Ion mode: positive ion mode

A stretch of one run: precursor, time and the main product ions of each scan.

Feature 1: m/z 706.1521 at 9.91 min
151.1520 9, 253.1094 7, 267.1761 13, 272.1689 9, 279.0394 8, 286.1828 11, 309.3608 9, 379.9506 10, 409.2407 11, 415.0230 12, 447.2995 8, 460.9718 12, 503.3291 8, 545.3630 8, 602.3903 11, 612.4239 8, 612.9177 8, 683.4467 12, 687.1235 9, 698.8132 8, 701.5993 10, 702.0378 10, 702.4665 14, 702.4992 15, 702.9958 12, 703.4154 8, 703.4991 26, 703.8410 10, 704.1454 10, 704.4757 18, 706.1464 100

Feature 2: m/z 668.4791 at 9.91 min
97.0640 7, 167.1193 6, 175.1345 9, 204.9894 8, 215.1500 10, 225.2170 7, 227.1246 7, 232.9768 12, 267.1615 7, 282.6923 10, 285.1267 9, 285.2722 7, 323.1808 8, 349.1754 7, 380.7502 8, 411.3553 8, 425.2931 8, 429.1811 7, 449.2972 8, 497.3536 7, 500.2513 8, 505.0059 9, 522.2635 8, 526.3475 7, 602.8328 8, 648.3773 7, 663.9820 8, 664.9819 8, 665.4489 10, 665.9959 7, 666.2151 13, 666.3374 7, 666.4568 22, 666.6975 16, 666.9453 10, 668.4772 100

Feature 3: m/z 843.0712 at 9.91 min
87.0428 6, 111.1019 9, 177.0118 6, 283.2637 21, 284.2140 7, 284.2713 16, 311.2775 6, 405.4130 6, 441.7475 6, 447.3293 9, 609.8301 7, 641.9257 6, 757.0050 9, 759.9926 6, 782.5063 10, 823.5151 9, 836.7823 6, 838.2723 8, 838.8931 7, 839.0459 15, 839.5646 37, 840.0652 36, 840.2450 7, 840.3239 6, 840.5637 42, 840.8981 8, 841.0612 7, 841.1141 8, 841.2633 10, 841.3944 7, 841.5695 13, 843.0651 100

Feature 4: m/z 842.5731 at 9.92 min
175.1310 4, 283.2651 9, 309.2763 13, 311.1259 4, 313.1805 4, 351.1568 5, 351.2455 4, 464.2777 4, 508.2764 4, 515.0804 4, 629.0958 4, 640.4145 3, 645.9578 5, 675.9745 4, 755.0656 4, 756.0221 6, 759.0897 5, 760.5002 4, 838.2524 6, 839.0335 9, 839.5630 34, 839.6904 4, 839.9800 7, 840.0682 45, 840.2107 7, 840.3459 4, 840.5715 23, 840.7534 4, 840.8199 9, 840.9042 10, 841.0671 19, 842.5687 100

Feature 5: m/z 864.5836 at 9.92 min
99.0778 15, 117.0908 10, 201.1220 8, 206.1372 11, 217.1037 8, 221.0727 8, 283.2656 35, 309.2776 28, 311.2862 8, 359.2609 7, 378.1834 10, 419.2944 8, 477.2112 9, 501.2923 9, 576.3869 8, 640.5109 9, 641.9499 8, 698.2615 10, 779.0831 8, 783.0394 12, 783.5287 15, 784.0310 8, 784.2800 8, 785.5051 8, 790.0001 9, 812.5369 9, 822.0347 8, 838.9355 8, 840.5858 9, 860.5358 8, 860.6118 8, 860.8450 8, 861.5747 98, 862.0768 100, 862.5695 48, 864.5837 88

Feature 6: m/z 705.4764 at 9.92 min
87.0438 13, 101.0712 20, 117.0878 10, 151.0734 11, 154.1046 18, 162.1098 17, 209.0780 9, 285.8544 10, 355.1619 10, 403.1178 11, 413.3077 10, 514.3090 9, 550.5415 15, 558.5168 13, 576.8530 12, 612.9164 13, 647.4404 12, 656.3971 16, 664.8552 15, 699.6055 12, 701.8245 10, 701.9692 17, 702.4857 28, 702.9792 28, 703.4878 34, 703.7793 14, 705.4815 100

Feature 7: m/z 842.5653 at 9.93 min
79.0631 4, 169.1971 6, 173.0759 7, 233.1706 4, 283.2664 21, 309.2784 11, 337.9034 4, 350.2041 4, 378.1300 4, 464.4148 4, 466.3021 4, 514.3416 4, 737.5142 4, 744.2003 5, 745.2490 5, 760.5204 7, 761.0325 9, 761.5239 4, 784.8616 4, 795.0308 4, 797.5143 4, 803.5129 4, 811.6086 4, 824.0173 7, 833.9730 4, 836.3280 4, 838.8823 5, 839.4272 5, 839.5579 67, 839.7158 4, 839.9323 8, 840.0619 60, 840.3402 15, 840.5743 37, 840.8524 5, 842.5651 100

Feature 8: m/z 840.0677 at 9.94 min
173.0775 17, 204.1552 13, 217.1069 19, 227.2348 12, 267.1815 14, 283.2662 23, 309.2914 23, 509.3182 13, 604.7340 16, 714.4354 16, 721.8720 16, 727.4344 13, 757.0888 19, 805.0821 14, 806.6266 12, 811.0033 16, 822.4147 12, 826.5765 12, 836.0366 18, 836.1949 13, 836.7340 14, 836.8521 14, 836.9078 38, 837.2382 38, 837.3006 13, 837.5694 38, 837.8300 18, 837.8861 14, 837.9357 26, 838.0692 31, 838.3116 24, 838.5616 21, 840.0685 100

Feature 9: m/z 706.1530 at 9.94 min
87.0440 11, 115.0746 11, 117.0879 12, 137.1090 13, 217.1184 12, 227.2427 12, 233.1779 19, 254.8226 12, 281.1305 14, 305.8750 14, 393.7902 12, 408.0474 14, 491.8284 12, 503.3191 13, 535.2734 10, 537.2321 12, 549.3629 20, 555.3995 10, 604.3989 12, 640.4287 17, 654.6874 10, 698.7988 12, 702.4931 32, 702.9991 12, 703.1496 14, 703.3023 14, 703.4860 22, 703.9690 12, 704.0338 10, 704.4888 39, 706.1545 100

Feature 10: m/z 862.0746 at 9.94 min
132.1051 13, 157.1227 12, 179.1815 10, 186.1241 12, 186.9970 10, 227.1314 10, 239.1617 11, 255.2343 13, 283.2679 17, 291.2783 12, 307.2583 9, 309.2804 14, 411.3696 10, 421.2404 13, 627.4155 16, 773.5444 13, 776.0415 11, 782.5294 18, 783.0184 20, 783.5239 21, 783.5809 14, 804.5327 9, 826.3981 9, 849.5995 10, 851.5938 10, 857.1046 16, 857.9006 10, 858.0650 13, 858.5804 19, 859.1004 14, 859.5381 14, 859.5742 10, 860.1115 11, 860.2737 12, 860.5491 10, 862.0777 100

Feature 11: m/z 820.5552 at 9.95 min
101.0695 6, 133.0931 6, 217.1080 5, 227.0342 6, 265.0676 5, 279.1238 4, 309.2772 8, 394.3011 5, 433.9855 4, 487.2167 5, 497.2438 4, 585.4201 4, 683.3754 4, 707.1360 5, 717.5035 6, 759.0173 5, 761.5169 6, 782.2891 6, 782.5378 4, 785.5768 5, 802.2925 5, 807.5684 6, 816.4042 5, 817.0417 9, 817.4630 9, 817.5477 46, 818.0480 69, 818.5593 45, 818.6414 5, 820.5547 100

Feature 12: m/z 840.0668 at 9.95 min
90.9809 8, 99.0818 10, 115.1116 8, 117.0893 13, 190.1319 7, 261.1190 9, 293.9343 8, 309.2759 22, 310.2761 12, 373.1922 9, 380.2597 10, 399.2142 9, 574.9224 9, 592.4614 8, 683.4023 8, 714.4445 8, 760.5005 9, 761.0150 16, 783.5383 8, 808.0646 9, 817.5445 8, 822.5598 10, 825.5651 10, 835.3496 8, 836.6580 7, 836.9095 11, 837.0201 12, 837.0640 15, 837.2432 24, 837.5201 16, 837.5833 38, 837.9114 8, 838.1080 21, 838.3601 7, 838.5382 15, 840.0605 100

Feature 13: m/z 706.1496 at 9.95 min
111.1240 6, 186.1142 6, 231.1583 5, 241.2564 7, 254.0788 6, 263.1577 6, 287.1879 6, 291.2170 5, 295.1252 5, 309.2795 6, 335.0307 5, 345.2066 6, 374.0975 6, 382.2271 7, 426.7644 7, 459.3290 5, 634.5642 9, 658.5607 5, 676.7673 7, 699.4540 6, 701.8896 6, 702.5024 10, 702.5510 6, 702.7132 6, 703.4945 29, 704.0051 10, 704.2806 8, 704.4101 8, 704.4942 22, 706.1489 100

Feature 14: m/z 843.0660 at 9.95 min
104.9928 7, 199.0289 6, 224.1792 8, 283.2662 12, 297.1352 11, 309.2786 11, 376.2615 7, 394.7697 7, 613.9443 7, 619.7927 6, 653.4222 7, 677.1376 8, 677.4831 8, 693.4471 7, 734.4539 8, 760.5093 24, 788.8853 9, 795.5151 8, 795.5544 7, 797.5519 10, 797.5927 8, 805.0428 11, 807.2623 12, 808.0560 8, 817.5508 6, 839.4962 11, 839.5683 100, 839.6340 7, 839.9320 7, 840.0513 86, 840.2413 8, 840.5729 60, 840.6703 15, 840.8115 8, 841.0678 33, 843.0684 40

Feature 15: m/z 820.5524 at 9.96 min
283.2677 6, 309.2826 10, 310.2817 4, 331.2420 6, 361.1665 4, 415.2455 4, 653.1691 4, 706.4958 4, 734.5105 5, 735.0162 8, 736.9803 5, 738.5018 9, 738.9933 11, 761.0055 5, 761.5096 4, 773.5847 4, 782.7956 4, 795.5549 4, 816.3715 4, 816.5463 7, 817.0508 11, 817.2383 4, 817.3413 6, 817.5453 90, 817.6631 4, 817.8383 4, 818.0553 78, 818.5535 59, 820.5528 100

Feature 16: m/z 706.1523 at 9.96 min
173.0797 5, 186.1226 5, 193.1061 7, 216.8549 5, 233.1916 5, 291.1254 5, 295.7021 5, 305.8933 6, 365.1394 6, 371.2641 7, 377.2439 9, 389.2591 7, 436.3182 5, 447.2987 5, 468.2226 5, 487.3203 5, 492.8679 5, 525.3611 9, 540.2895 6, 545.3773 5, 583.3723 7, 659.1866 6, 662.0656 6, 685.1682 5, 686.6705 5, 702.4971 12, 702.9971 11, 703.4998 10, 703.7885 6, 704.0095 16, 704.4789 10, 706.1509 100

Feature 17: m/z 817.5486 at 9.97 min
80.9529 12, 101.0910 15, 117.0930 11, 247.8318 12, 267.1804 23, 283.2664 29, 309.2793 13, 326.2291 12, 333.0134 15, 351.2396 12, 365.2045 17, 416.3307 12, 459.3153 13, 516.8408 14, 621.4011 20, 669.3590 12, 699.9844 14, 735.4886 18, 735.9321 13, 736.4914 15, 750.2495 12, 765.5018 11, 782.5190 23, 783.5205 15, 793.4903 12, 813.5317 11, 814.0855 18, 814.5482 27, 815.0588 12, 815.5667 15, 817.5574 100

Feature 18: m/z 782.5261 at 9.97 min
101.0976 42, 108.0825 40, 115.0748 69, 119.0506 51, 175.1343 43, 181.0904 55, 197.0852 38, 211.1007 37, 283.2669 49, 286.8479 38, 294.1785 54, 309.2827 45, 337.1064 37, 373.2327 45, 460.6507 37, 501.1567 37, 582.8770 49, 612.4290 38, 646.9420 42, 681.4780 38, 738.5110 40, 739.2521 43, 752.5297 43, 758.1851 45, 761.9488 51, 772.0377 38, 777.0547 49, 778.5229 100, 778.8358 43, 779.5334 60, 780.0652 40, 780.1855 52, 780.2561 42, 780.4944 66, 780.8376 58, 781.0021 37

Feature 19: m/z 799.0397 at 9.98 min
113.1302 4, 215.0971 4, 283.2589 8, 297.1363 5, 309.2800 5, 309.2986 6, 312.1840 4, 339.2566 3, 371.1619 4, 388.2253 5, 417.1986 5, 623.4393 4, 639.3655 4, 705.7845 4, 716.4874 3, 753.7732 4, 755.0057 4, 761.5256 6, 772.5535 4, 782.5525 5, 795.5374 71, 795.8904 5, 796.0377 68, 796.1688 4, 796.2149 5, 796.3047 4, 796.4105 4, 796.5441 40, 796.6779 4, 796.8818 11, 797.0589 16, 797.2814 4, 797.3674 4, 797.4960 4, 799.0399 100

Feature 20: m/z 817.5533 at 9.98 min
159.1365 6, 175.1261 13, 197.0782 10, 247.8288 10, 283.2594 19, 309.2818 10, 342.2249 7, 399.0615 6, 429.2824 7, 429.8011 8, 438.2969 6, 443.1764 6, 496.3352 10, 505.3362 6, 525.3441 8, 603.3913 9, 716.0687 6, 738.5021 8, 757.0201 6, 757.5426 6, 758.1645 6, 775.5250 7, 780.0272 7, 782.5302 6, 783.5416 6, 792.5587 6, 813.5624 10, 814.5232 8, 815.0630 15, 815.3087 8, 815.5150 7, 817.5474 100

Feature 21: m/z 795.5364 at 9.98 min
87.0427 5, 124.0854 8, 125.0188 7, 175.1322 7, 201.1103 7, 238.0815 5, 271.1094 6, 283.2652 15, 288.1229 6, 309.2759 22, 310.2865 8, 311.2974 8, 331.2463 6, 341.2597 5, 361.2165 6, 389.3176 5, 453.7974 5, 591.3388 6, 613.4052 6, 686.6049 5, 706.1526 5, 712.9935 5, 733.5212 6, 759.5355 5, 760.5143 5, 780.8874 8, 791.5614 6, 791.8533 6, 792.0070 6, 792.0857 10, 792.5522 23, 793.0522 5, 793.5120 9, 793.5693 5, 795.5298 100

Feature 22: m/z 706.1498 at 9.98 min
118.0893 4, 123.1157 5, 157.1034 5, 166.1289 5, 175.1319 6, 243.1561 4, 297.1167 4, 325.2198 5, 342.9027 6, 365.2132 4, 372.2663 6, 409.2826 7, 467.3141 4, 477.2661 6, 661.6407 4, 661.9348 4, 680.4721 4, 690.4821 5, 698.4850 4, 702.2004 5, 702.9838 13, 703.1420 6, 703.4960 10, 703.9859 11, 704.4946 6, 704.5818 4, 706.1464 100

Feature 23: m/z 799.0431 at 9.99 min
89.0592 6, 115.0714 3, 156.9379 3, 215.9840 3, 237.1124 3, 283.2594 6, 285.2768 3, 309.2684 4, 329.1917 3, 515.3858 3, 526.3207 3, 672.4505 3, 739.0021 3, 793.4567 3, 793.5537 3, 794.5262 3, 795.0479 4, 795.1989 3, 795.3195 3, 795.4101 4, 795.5372 86, 795.6398 5, 796.0368 78, 796.2227 3, 796.2954 5, 796.5391 34, 797.0447 18, 799.0408 100

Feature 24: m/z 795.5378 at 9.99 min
97.0578 5, 123.0371 4, 213.1335 4, 222.9822 5, 224.0637 4, 241.1440 5, 283.2599 13, 284.2684 5, 309.2820 24, 407.3053 5, 498.9816 4, 602.4066 5, 611.4211 5, 615.1176 5, 629.0723 5, 661.9479 7, 670.4203 4, 699.5005 4, 716.4985 7, 748.0126 5, 756.0172 6, 784.9606 6, 791.4982 6, 791.5992 4, 791.8937 5, 792.0554 4, 792.5419 5, 792.9864 5, 793.0560 7, 793.4625 9, 793.5093 5, 793.5527 11, 793.8395 9, 795.5354 100

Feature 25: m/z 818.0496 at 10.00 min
166.1256 6, 202.0561 5, 210.0779 5, 215.1440 5, 243.1840 5, 286.1225 6, 309.2834 9, 325.2154 6, 351.2324 6, 415.1950 5, 466.2987 6, 467.7901 6, 496.8257 6, 525.8321 5, 554.8718 7, 604.4106 5, 650.4948 6, 675.3784 6, 685.9626 5, 694.4866 6, 728.4853 7, 737.4670 6, 738.4724 9, 745.0607 6, 760.5159 7, 782.5535 5, 783.0301 10, 784.5679 8, 803.2172 5, 814.5121 5, 815.0668 12, 815.3881 6, 815.5560 12, 816.0779 7, 816.5444 11, 818.0472 100

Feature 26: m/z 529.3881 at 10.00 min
85.0993 5, 179.0672 4, 181.0755 8, 190.9034 16, 191.9008 9, 194.1232 5, 225.0723 4, 235.0972 4, 299.2913 5, 325.1256 6, 329.1486 4, 337.1540 4, 353.1522 5, 358.8180 4, 366.9630 5, 373.2074 5, 381.1859 5, 382.2627 8, 406.1878 5, 473.4360 7, 487.0350 5, 493.0038 4, 504.8316 5, 527.3867 10, 529.3906 100

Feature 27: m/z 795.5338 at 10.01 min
179.0675 3, 189.1256 5, 195.0838 4, 207.0288 4, 244.1626 4, 283.2661 10, 309.2798 10, 328.0155 5, 376.6843 5, 470.3135 4, 475.4489 4, 527.3958 4, 533.7365 3, 555.0475 4, 698.4893 4, 708.4997 6, 710.5183 4, 722.7277 4, 726.9891 4, 737.5261 6, 742.2483 3, 760.5150 7, 760.9996 3, 775.9930 4, 784.5388 4, 792.0161 5, 792.2065 5, 792.5325 4, 792.6005 4, 792.8671 4, 793.0413 6, 793.5635 8, 793.6120 4, 795.5397 100

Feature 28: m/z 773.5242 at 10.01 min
110.0711 5, 157.1005 5, 188.1046 6, 189.0546 6, 255.2307 8, 259.1249 5, 264.1770 7, 271.1587 6, 283.2648 7, 287.9452 8, 309.2784 18, 310.2829 6, 322.7280 6, 438.2868 6, 467.2895 6, 531.3489 7, 537.4222 5, 588.0013 6, 630.3857 6, 647.4149 6, 694.6570 5, 699.4900 5, 706.4842 6, 735.0737 5, 738.9913 9, 746.9395 5, 755.6482 6, 756.5316 5, 770.2006 5, 770.5225 10, 770.6828 6, 770.8935 6, 771.0464 11, 771.0909 5, 771.5621 10, 773.5233 100

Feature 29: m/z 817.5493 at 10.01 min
117.9661 5, 123.0370 4, 152.1284 5, 186.1277 7, 233.1714 5, 267.1740 5, 309.2735 21, 316.2120 5, 437.2691 5, 481.3632 5, 518.5945 5, 526.8367 5, 554.8729 8, 662.7614 5, 670.9720 5, 682.4799 6, 707.1526 5, 717.0283 5, 738.4957 14, 739.0057 7, 762.2004 5, 773.5129 5, 778.9407 4, 785.5353 5, 806.6270 5, 813.7045 5, 815.0553 6, 815.5444 21, 816.0127 5, 817.5530 100

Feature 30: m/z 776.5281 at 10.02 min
244.1714 3, 283.2607 12, 284.2667 8, 307.6898 3, 309.2840 10, 334.1911 5, 365.7399 3, 443.2520 4, 488.3169 4, 579.3994 3, 607.0420 3, 639.0917 3, 699.8192 4, 716.4632 4, 770.1102 3, 771.5361 5, 772.0350 3, 772.4539 6, 773.0213 5, 773.5220 100, 773.7990 4, 773.9295 3, 774.0202 94, 774.0971 5, 774.5213 58, 775.0262 23, 776.5262 81

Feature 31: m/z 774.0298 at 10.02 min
101.0991 6, 161.9813 5, 162.9861 4, 214.1091 4, 233.0234 4, 283.2616 6, 305.1976 4, 309.2807 14, 311.2974 6, 351.2298 9, 385.1832 5, 389.2719 5, 397.3428 4, 487.8340 5, 522.0742 4, 524.8425 4, 612.4249 8, 626.4341 4, 693.9481 4, 703.9063 4, 716.9794 5, 736.9967 4, 738.4988 4, 769.3645 7, 770.1926 7, 770.8563 4, 771.0496 6, 771.2059 4, 771.5309 10, 772.0426 6, 772.0778 5, 772.5233 10, 774.0251 100

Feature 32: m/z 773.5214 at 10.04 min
109.0907 7, 111.0653 6, 117.0899 6, 149.1266 7, 159.0385 6, 179.1394 5, 217.1107 6, 283.2571 5, 286.1968 5, 291.1197 6, 309.2844 16, 362.9277 7, 441.2864 6, 503.3402 8, 583.4108 6, 603.3214 7, 613.4225 6, 624.4619 8, 641.9323 5, 642.4305 5, 685.4451 5, 707.1669 7, 753.0074 6, 762.5462 7, 765.8214 5, 770.0206 5, 770.4761 6, 770.5529 8, 770.8023 5, 771.0500 9, 771.3653 7, 771.4838 6, 771.5515 11, 771.6782 6, 771.9902 6, 773.5244 100

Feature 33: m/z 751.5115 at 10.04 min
215.1531 4, 273.1841 3, 283.2629 4, 309.2816 13, 310.2783 7, 327.0401 4, 343.7140 4, 355.3083 3, 474.3065 4, 548.0837 4, 551.3195 4, 557.3557 3, 565.7540 3, 569.3620 4, 573.4144 4, 585.7552 3, 653.7635 4, 696.7849 4, 706.7266 4, 706.9766 3, 709.4706 4, 720.0192 4, 723.0859 5, 724.8468 4, 733.0011 4, 734.7123 3, 738.7663 3, 747.5164 3, 748.5377 5, 749.0130 5, 749.0716 4, 749.5230 16, 751.5101 100

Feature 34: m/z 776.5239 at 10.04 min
110.0698 5, 111.0716 4, 132.9884 4, 259.1671 4, 309.2795 11, 310.2899 4, 658.4175 3, 672.1078 4, 686.4810 3, 699.6367 3, 706.7968 4, 752.0117 5, 773.0484 3, 773.4323 4, 773.5200 99, 773.6652 4, 773.8284 5, 774.0247 100, 774.5237 65, 776.5250 48

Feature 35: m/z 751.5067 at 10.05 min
83.0841 5, 87.0541 21, 215.1413 6, 233.2195 6, 283.2630 13, 286.2802 6, 309.2784 10, 355.2902 5, 384.1765 7, 398.2611 7, 463.2464 6, 495.2592 7, 520.5403 6, 527.6560 6, 605.3932 6, 617.9654 6, 622.6479 7, 663.4603 8, 685.4482 18, 691.3991 5, 691.8022 8, 692.3918 7, 705.4861 7, 748.0204 7, 748.4766 11, 748.5255 9, 749.0295 12, 749.4373 6, 749.5205 9, 749.5813 6, 749.8519 12, 751.5082 100

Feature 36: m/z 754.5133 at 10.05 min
117.0907 4, 157.1215 3, 273.1781 3, 283.1602 4, 283.2586 6, 309.2874 7, 311.2883 4, 328.1849 4, 345.1642 3, 513.6616 6, 586.2415 3, 601.3876 3, 647.4265 5, 663.4523 4, 685.4355 9, 725.6869 6, 733.9437 4, 740.6854 4, 750.2767 4, 750.5005 4, 750.6113 4, 751.0113 4, 751.3963 3, 751.5107 53, 751.5932 8, 752.0128 70, 752.0782 6, 752.5117 25, 752.6140 4, 752.7545 3, 752.9315 3, 753.0081 21, 754.5182 100

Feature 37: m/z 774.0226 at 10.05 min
109.0732 7, 110.0700 15, 111.0663 4, 113.0704 4, 133.0841 4, 175.1262 5, 196.0795 5, 223.0155 5, 234.8349 5, 283.2521 7, 284.2791 4, 290.2001 4, 291.0923 5, 302.2186 5, 307.7050 8, 309.2769 8, 333.1313 4, 335.0131 4, 439.2058 5, 461.1897 4, 513.0208 6, 565.0650 4, 612.4100 5, 685.4233 5, 694.9764 4, 715.4927 5, 718.4974 5, 729.5032 5, 732.2061 7, 733.7156 4, 770.5173 5, 770.6384 5, 770.8606 5, 771.5245 11, 771.8243 6, 774.0245 100

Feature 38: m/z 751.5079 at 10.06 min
87.0545 19, 195.0934 5, 265.1013 5, 309.2779 7, 310.2815 10, 374.2342 5, 416.2631 5, 461.2916 5, 487.3007 4, 496.2827 5, 551.7063 4, 589.2524 4, 647.4171 5, 679.4864 5, 685.4429 10, 686.4312 4, 691.3997 6, 694.4722 4, 707.1404 7, 716.9717 6, 720.0060 4, 728.0206 6, 738.7788 5, 747.7551 6, 749.0279 5, 749.1497 4, 749.5172 11, 749.8444 13, 751.5061 100

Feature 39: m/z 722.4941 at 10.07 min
383.1414 8, 439.2021 8, 440.2118 3, 495.2622 11, 496.2751 4, 551.3246 11, 552.3389 4, 607.3857 6, 608.3915 4, 663.4527 27, 664.4509 11, 685.4348 100, 686.4380 20, 719.5026 4, 720.0102 5

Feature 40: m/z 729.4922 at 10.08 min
685.4344 100, 686.4393 56, 687.4461 16, 725.8268 3, 729.4954 19
